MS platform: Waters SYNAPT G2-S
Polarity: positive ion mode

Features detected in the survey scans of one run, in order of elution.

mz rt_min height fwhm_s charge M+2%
137.964 4.75 2.2e2 39 - -
271.204 4.81 1.9e3 31 - -
253.194 4.81 1.6e3 28 - -
253.137 4.81 6.1e2 31 - -
193.916 4.81 3.6e2 92 - -
199.180 4.81 3.4e2 28 - -
215.017 4.81 2.7e2 23 - -
356.242 4.87 1.1e3 23 - -
181.932 4.87 5.2e2 152 - -
286.920 4.87 3.5e2 80 - -
239.088 4.87 2.5e2 35 - -
268.910 4.95 1.8e3 92 - -
125.986 4.95 1.6e3 238 - -
486.230 4.95 9.2e2 23 - -
405.116 4.95 8.2e2 20 - -
181.085 4.95 5.8e2 23 - -
247.891 4.95 3.8e2 36 - -
151.922 5.00 1.2e3 177 - -
144.992 5.00 9.0e2 188 - -
142.966 5.00 9.0e2 36 - -
179.917 5.00 4.8e2 84 - -
156.042 5.00 4.6e2 112 - -
414.271 5.00 3.3e2 31 - -
120.081 5.00 3.2e2 28 - -
357.841 5.00 2.9e2 41 - -
220.933 5.00 2.5e2 28 - -
193.930 5.00 2.3e2 39 - -
156.890 5.00 2.1e2 28 - -
537.227 5.08 1.7e3 23 - -
218.927 5.08 1.2e3 168 - -
457.201 5.08 1.2e3 39 - -
371.203 5.08 5.7e2 13 - -
445.108 5.08 4.5e2 16 - -
185.070 5.08 4.4e2 31 - -
288.921 5.08 2.8e2 33 - -
180.101 5.14 1.8e3 16 - -
305.186 5.14 1.2e3 28 - -
159.956 5.14 1.0e3 117 - -
236.938 5.14 1.0e3 173 - -
209.938 5.14 8.6e2 84 - -
